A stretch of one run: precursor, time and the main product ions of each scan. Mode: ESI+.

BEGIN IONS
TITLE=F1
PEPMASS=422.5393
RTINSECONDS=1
98.9768 10
112.9878 11
131.0014 100
132.0036 5
149.0108 52
167.0225 11
204.9727 6
247.9333 6
307.9533 6
308.9797 6
309.9519 8
351.9561 7
393.9704 9
415.9741 12
END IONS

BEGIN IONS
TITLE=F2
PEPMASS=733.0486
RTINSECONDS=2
115.0351 10
131.0001 20
149.0118 14
377.0189 19
386.0232 4
602.0244 7
622.0276 50
623.0283 7
644.0089 100
645.0156 12
END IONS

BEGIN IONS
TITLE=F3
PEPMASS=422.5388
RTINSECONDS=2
58.9619 7
82.9799 6
98.9768 11
112.9923 22
116.9832 8
131.0006 100
149.0104 84
167.0219 13
285.9602 6
298.9884 6
331.9518 9
351.9663 7
393.9700 21
END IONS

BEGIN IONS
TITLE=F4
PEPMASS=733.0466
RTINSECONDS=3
115.0357 7
131.0010 16
149.0109 6
167.0235 3
376.7552 3
377.0172 23
386.0290 4
602.0153 5
622.0302 39
623.0264 6
644.0110 100
645.0087 9
END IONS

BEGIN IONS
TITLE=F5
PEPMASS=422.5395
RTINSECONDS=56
84.0799 15
86.0948 15
98.9746 16
110.0721 15
112.9899 28
120.0777 28
131.0010 100
136.0740 70
147.0951 16
149.0118 57
167.0218 17
249.1586 15
331.9544 16
END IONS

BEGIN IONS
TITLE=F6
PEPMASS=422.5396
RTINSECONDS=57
112.9916 20
120.0763 12
129.1010 12
131.0009 100
132.0706 12
138.0989 13
149.0114 56
167.0229 16
289.9392 12
END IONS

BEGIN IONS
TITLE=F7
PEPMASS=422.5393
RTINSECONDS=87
82.9806 8
84.0457 11
86.0977 12
112.9909 12
131.0008 100
149.0091 40
175.1201 7
212.1016 11
227.9303 8
231.1166 10
244.0882 9
269.0554 7
393.9728 10
413.9775 14
END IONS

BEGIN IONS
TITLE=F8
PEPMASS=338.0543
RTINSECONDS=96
131.0010 21
149.0131 23
151.0072 35
169.0188 12
202.0167 23
206.0119 10
216.0008 10
220.0282 20
238.0425 17
246.0058 53
256.0486 13
264.0182 82
265.0198 11
282.0283 100
END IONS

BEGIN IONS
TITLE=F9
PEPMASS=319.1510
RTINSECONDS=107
111.0562 6
131.0009 7
132.0447 7
150.0524 6
231.0777 30
232.0780 6
233.1372 12
259.1193 39
277.1282 100
278.1300 14
284.1161 21
302.1235 26
303.1291 7
319.1513 8
END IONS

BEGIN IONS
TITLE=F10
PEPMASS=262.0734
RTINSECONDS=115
86.0961 5
110.0617 6
120.0798 8
131.0014 30
132.0053 5
133.0727 6
138.0899 10
149.0127 15
152.1075 7
153.0769 100
180.1013 8
203.0519 5
234.0795 12
262.0757 7
END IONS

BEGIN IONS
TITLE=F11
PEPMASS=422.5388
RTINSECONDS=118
86.0964 7
112.9902 17
120.0774 9
131.0004 100
149.0113 32
167.0228 11
331.9475 10
393.9695 20
END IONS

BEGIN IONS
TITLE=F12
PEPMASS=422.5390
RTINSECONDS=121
98.9762 11
112.9923 11
120.0792 10
131.0008 100
149.0105 49
271.9297 8
272.1767 8
415.9742 10
END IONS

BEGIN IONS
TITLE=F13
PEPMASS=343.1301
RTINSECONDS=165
84.0444 9
86.0954 18
110.0689 9
116.0684 12
120.0801 12
129.1009 13
136.0782 7
147.1122 18
187.1452 7
199.1815 11
213.0659 9
239.1456 8
253.0926 7
343.1295 100
END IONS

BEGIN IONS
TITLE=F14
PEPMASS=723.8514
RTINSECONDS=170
136.0745 75
169.0957 18
214.1177 18
235.1430 100
236.1464 18
263.1379 95
264.1385 17
362.2091 18
476.2481 13
486.2303 33
486.7352 18
526.2223 12
543.2532 11
723.8484 15
END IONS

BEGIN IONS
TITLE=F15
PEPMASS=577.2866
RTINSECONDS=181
86.0954 16
129.1002 9
136.0741 15
141.0997 12
147.1107 10
155.1159 21
183.1105 17
200.1372 100
201.1386 10
215.1369 9
228.1321 20
243.1319 16
248.1579 24
363.1845 11
END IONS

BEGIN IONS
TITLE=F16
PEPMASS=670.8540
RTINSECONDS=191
86.0963 58
129.1013 39
130.0500 36
147.0758 70
159.1102 37
187.1057 40
213.1218 45
228.1333 47
297.1536 100
315.1623 48
396.2255 47
411.1850 50
414.2320 42
443.1803 30
END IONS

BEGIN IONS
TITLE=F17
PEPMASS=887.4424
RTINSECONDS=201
200.1374 58
228.1325 51
258.1081 39
339.1671 50
356.1930 53
468.2084 78
485.2343 67
581.2933 39
598.3191 43
652.3324 40
669.3553 61
816.4244 41
878.9382 36
887.4433 100
END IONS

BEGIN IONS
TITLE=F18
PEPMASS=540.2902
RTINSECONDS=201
120.0799 100
121.0838 7
129.1011 13
175.1203 8
199.1072 7
215.1375 22
226.1181 9
227.1032 7
249.1224 9
267.1479 23
277.1178 11
295.1440 7
491.2756 12
513.3131 19
END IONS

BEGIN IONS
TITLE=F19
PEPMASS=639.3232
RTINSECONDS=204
166.0852 15
307.1638 10
311.1384 37
312.1431 13
313.1528 12
337.1186 17
338.1226 9
339.1338 16
452.2172 100
453.2209 29
478.1967 26
479.2021 13
619.2750 27
620.2807 10
END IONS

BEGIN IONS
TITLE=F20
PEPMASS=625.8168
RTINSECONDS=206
187.1427 3
331.9539 3
393.9711 3
455.9864 3
475.9889 4
477.9866 5
478.9886 3
540.0045 9
541.0069 10
558.0165 4
559.0200 4
622.0286 57
623.0313 100
624.0335 21
END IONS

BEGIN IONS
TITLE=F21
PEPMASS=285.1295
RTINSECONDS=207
94.0662 7
110.0598 7
131.0011 12
146.0965 7
149.0108 7
150.0933 10
154.0841 37
164.1049 19
192.1008 100
193.1039 10
220.0961 75
221.0982 12
239.0827 10
285.1300 46
END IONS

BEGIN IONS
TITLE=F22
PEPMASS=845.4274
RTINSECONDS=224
86.0958 5
203.1019 100
204.1044 9
216.0971 5
223.0929 7
234.1230 13
262.1192 19
311.1721 4
316.1864 4
375.2025 15
376.2018 5
446.2418 6
523.7490 5
580.2912 5
END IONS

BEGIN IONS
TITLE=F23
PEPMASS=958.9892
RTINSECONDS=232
216.0969 7
228.1333 8
229.1175 6
246.1442 11
262.1172 6
295.1395 11
313.1499 17
333.1751 8
375.2032 6
412.2171 5
413.2033 6
430.2293 100
431.2324 23
543.3140 6
END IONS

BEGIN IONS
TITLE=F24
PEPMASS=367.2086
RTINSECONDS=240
107.0833 6
131.0019 6
159.1168 5
347.2685 6
349.2483 5
365.1899 7
365.2789 23
367.2083 100
END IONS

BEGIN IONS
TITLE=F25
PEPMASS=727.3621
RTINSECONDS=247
86.0958 8
120.0820 9
159.0929 3
173.0922 6
187.1066 100
188.1091 8
201.0845 10
300.1886 4
314.1716 3
514.2397 3
573.2454 3
577.7687 4
578.2651 4
632.2820 4
END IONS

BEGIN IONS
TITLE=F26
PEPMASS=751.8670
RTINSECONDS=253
226.1195 6
229.0930 9
258.1084 5
259.0940 5
276.1213 5
323.1704 6
332.1591 4
343.1381 7
356.1463 5
373.1718 26
374.1732 6
470.2245 100
471.2259 26
472.2307 6
END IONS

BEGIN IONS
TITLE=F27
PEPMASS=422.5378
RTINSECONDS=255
98.9756 14
114.0646 11
130.9999 100
132.0050 12
149.0114 26
157.0993 9
275.0732 10
323.2391 9
348.2137 11
369.2432 11
393.9694 9
407.3280 10
420.2513 15
420.2792 23
END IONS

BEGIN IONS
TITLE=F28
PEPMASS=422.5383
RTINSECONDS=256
112.9903 34
131.0009 100
145.1012 27
149.0117 34
197.1308 20
199.1470 17
209.1314 18
243.1385 18
323.2380 31
333.2189 25
351.2319 47
369.2458 22
393.9648 21
420.3097 23
END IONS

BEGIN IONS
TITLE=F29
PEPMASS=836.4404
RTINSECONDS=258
201.1234 19
215.1378 22
229.1166 23
233.1646 17
328.2228 22
344.1439 100
345.1480 16
399.2601 36
429.2330 18
457.2292 43
512.3434 76
513.3451 16
604.2966 30
625.4255 42
END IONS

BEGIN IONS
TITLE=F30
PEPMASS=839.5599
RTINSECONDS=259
215.1382 35
286.1761 25
310.2135 12
328.2215 23
399.2602 53
423.2962 15
441.3067 15
484.3496 14
494.3333 24
512.3431 100
513.3453 29
607.4138 17
625.4290 54
626.4316 20
END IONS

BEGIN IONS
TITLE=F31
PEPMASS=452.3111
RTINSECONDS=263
95.0606 5
110.0704 33
137.0442 7
138.0561 5
145.0987 3
156.0761 23
177.0528 3
337.2112 4
406.3044 20
407.3084 5
408.3205 4
434.2917 3
450.2903 4
452.3127 100
END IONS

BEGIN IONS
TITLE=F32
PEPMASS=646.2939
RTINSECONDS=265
173.1291 3
183.1100 4
254.1514 3
284.1386 5
385.2449 3
388.2883 3
406.2979 5
508.2078 3
554.2444 100
555.2485 39
556.2434 10
572.2573 4
643.3568 4
644.0124 10
END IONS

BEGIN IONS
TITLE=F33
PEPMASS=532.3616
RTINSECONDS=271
388.2851 2
443.3299 3
444.3249 2
447.2437 2
460.3051 3
465.2481 2
514.3496 2
515.3430 3
516.3346 2
529.3046 2
529.3583 2
530.2940 3
530.3473 5
532.3617 100
END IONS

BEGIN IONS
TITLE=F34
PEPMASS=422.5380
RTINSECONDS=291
109.1012 24
130.9984 100
133.0984 24
149.0113 30
152.0578 25
173.1279 28
183.1178 23
261.1449 22
295.2292 26
355.2715 40
407.3217 32
420.3116 23
END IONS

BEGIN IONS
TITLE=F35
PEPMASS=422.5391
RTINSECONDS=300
93.0715 10
112.9912 18
123.0556 13
124.0386 28
131.0004 100
132.0774 13
149.0109 73
167.0203 20
287.1769 10
289.9417 10
295.1454 54
353.2426 14
END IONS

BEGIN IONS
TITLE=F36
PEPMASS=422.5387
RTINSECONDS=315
98.9755 13
112.9898 15
119.0849 14
130.9996 100
133.1022 14
149.0114 35
159.1186 16
173.1325 14
339.2319 23
361.2929 14
393.9676 12
END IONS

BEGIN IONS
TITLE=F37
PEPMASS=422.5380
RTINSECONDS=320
112.9928 24
130.0897 24
131.0001 100
133.1040 21
149.0114 71
167.0243 21
380.2243 26
END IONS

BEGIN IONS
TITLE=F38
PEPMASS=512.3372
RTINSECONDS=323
121.1018 1
180.0998 1
269.1321 1
316.1410 1
357.2731 1
413.2301 1
449.2587 1
449.2988 1
494.3217 3
509.3156 1
509.3873 1
510.3021 1
510.3437 1
512.3362 100
END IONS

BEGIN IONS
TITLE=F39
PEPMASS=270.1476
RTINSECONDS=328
130.9994 4
149.0111 3
177.0049 3
196.0852 2
214.0415 6
224.0822 8
225.0842 2
228.0552 3
229.0663 6
242.0364 15
243.0273 3
256.0498 2
257.0611 100
258.0645 14
END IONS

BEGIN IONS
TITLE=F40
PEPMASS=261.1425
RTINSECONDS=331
86.9741 5
98.9774 6
100.9888 5
107.0833 5
112.9898 9
131.0002 100
133.1044 5
145.0987 7
149.0107 53
159.1167 9
167.0234 12
168.9723 8
184.9876 6
197.1133 6
END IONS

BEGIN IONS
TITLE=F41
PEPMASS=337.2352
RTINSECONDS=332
131.0011 45
147.1144 5
149.0114 41
151.0059 53
167.0207 8
169.0201 15
183.0244 8
244.9935 7
261.1387 8
262.9954 7
264.0134 5
337.2340 100
END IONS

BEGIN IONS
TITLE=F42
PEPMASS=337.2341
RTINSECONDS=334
105.0704 5
119.0830 4
131.0009 46
132.0037 4
149.0120 18
151.0075 36
159.1133 5
167.0217 6
169.0164 19
187.1485 4
244.9931 5
263.0086 8
335.2183 19
337.2339 100
END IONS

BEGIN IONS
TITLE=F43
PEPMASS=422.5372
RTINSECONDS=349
98.9745 12
112.9910 14
123.0392 9
130.9997 100
149.0087 46
149.0962 15
167.0221 11
189.1226 8
285.2419 31
333.9454 9
393.9663 12
415.9657 10
END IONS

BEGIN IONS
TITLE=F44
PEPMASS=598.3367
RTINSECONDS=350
147.1156 3
162.0538 100
163.0590 10
173.1317 4
190.0489 57
191.0544 7
208.0587 78
209.0619 9
245.1519 7
319.2422 3
355.2624 61
356.2657 19
577.3030 6
595.3175 3
END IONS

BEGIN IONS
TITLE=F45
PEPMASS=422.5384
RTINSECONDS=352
131.0010 100
149.0111 47
161.1302 9
167.0218 15
393.9721 18
405.3100 8
413.9742 9
END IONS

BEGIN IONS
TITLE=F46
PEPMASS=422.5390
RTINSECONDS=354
95.0855 14
98.9762 16
112.9899 16
119.0859 12
131.0007 100
149.0102 86
149.0857 12
151.0095 13
393.9722 13
END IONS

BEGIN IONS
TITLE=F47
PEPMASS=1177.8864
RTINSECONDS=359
339.2677 5
340.2712 1
357.2783 100
358.2816 26
359.2844 3
375.2888 19
376.2922 5
393.2992 2
767.5814 3
768.5845 1
785.5920 14
786.5958 7
787.5987 2
END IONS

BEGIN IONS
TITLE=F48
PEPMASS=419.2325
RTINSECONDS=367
131.0013 81
149.0104 50
151.0756 18
343.1751 34
361.1880 23
373.1875 100
374.1916 31
389.1859 56
END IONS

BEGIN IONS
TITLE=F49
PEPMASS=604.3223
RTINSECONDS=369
147.1209 2
192.0625 3
213.1232 2
214.0459 100
215.0513 7
355.2588 2
356.2636 2
413.2656 39
414.2699 8
415.2769 2
435.1975 2
533.3207 2
601.3069 2
604.3255 76
END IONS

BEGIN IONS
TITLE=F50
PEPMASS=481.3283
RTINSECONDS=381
104.1044 3
184.0731 6
308.2937 54
309.2982 12
425.3162 7
449.3072 3
463.2773 3
465.2994 2
467.3271 16
479.3149 4
481.3292 100
END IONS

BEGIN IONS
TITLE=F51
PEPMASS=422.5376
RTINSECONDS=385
98.9765 14
112.9903 20
131.0003 100
149.0097 63
153.0059 10
159.1173 11
290.9806 11
333.9540 10
349.1667 11
393.9703 14
415.9713 10
END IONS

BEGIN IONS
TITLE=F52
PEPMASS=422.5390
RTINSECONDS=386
130.9990 100
131.0840 15
134.9966 17
149.0119 62
151.0753 16
167.0218 24
199.1452 18
331.1576 24
331.9579 20
349.1661 29
378.2448 17
413.9759 18
END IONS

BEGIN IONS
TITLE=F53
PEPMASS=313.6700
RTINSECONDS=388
104.1064 35
112.9903 34
124.9991 16
131.0011 34
139.0315 14
149.0116 21
154.9431 10
158.0380 10
162.9457 25
180.9539 15
184.0724 100
198.9663 11
210.9667 12
228.9790 13
END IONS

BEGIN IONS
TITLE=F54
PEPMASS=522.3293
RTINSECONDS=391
109.0997 4
121.1029 5
124.9982 4
177.1621 7
184.0724 100
185.0760 5
189.1635 5
439.3196 5
479.3119 61
480.3167 23
481.3206 5
495.2777 12
513.2911 13
514.2932 5
END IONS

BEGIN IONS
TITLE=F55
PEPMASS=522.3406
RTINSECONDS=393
124.9983 6
184.0715 100
185.0773 4
317.1775 9
335.1903 29
336.1894 8
353.1997 19
354.2026 4
427.2335 7
449.2013 5
465.3314 22
466.3316 5
479.3121 56
480.3179 22
END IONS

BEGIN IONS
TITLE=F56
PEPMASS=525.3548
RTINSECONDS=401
104.1069 6
124.9988 5
131.0021 5
145.0850 9
184.0732 42
279.2360 4
285.2424 7
522.3446 12
525.3550 100
END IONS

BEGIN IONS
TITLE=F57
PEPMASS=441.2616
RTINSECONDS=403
107.0853 7
131.0003 7
151.0728 11
203.1811 5
413.1989 7
425.3415 7
441.2604 100
END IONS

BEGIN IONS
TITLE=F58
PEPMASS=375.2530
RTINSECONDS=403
95.0871 3
123.0422 4
149.0107 4
151.0744 100
152.0771 13
163.0721 6
177.0913 5
191.1060 13
203.1053 3
205.1216 4
287.1286 5
333.1717 4
337.2117 4
351.1877 4
END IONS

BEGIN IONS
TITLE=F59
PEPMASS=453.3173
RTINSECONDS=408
115.0347 13
121.0985 5
133.1000 4
135.1146 4
161.1334 4
361.2678 7
453.3192 100
END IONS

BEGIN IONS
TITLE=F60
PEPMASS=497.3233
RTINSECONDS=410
495.3040 8
497.3237 100
END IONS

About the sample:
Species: Mus musculus
Acquired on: maXis
Study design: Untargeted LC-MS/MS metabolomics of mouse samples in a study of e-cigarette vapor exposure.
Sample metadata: extract: methanol; method: C18 reversed-phase UHPLC, positive mode, maXis Impact
Title: SEED - - E-cig
Keywords: E-cig vapor, mouse, untargeted, metabolome
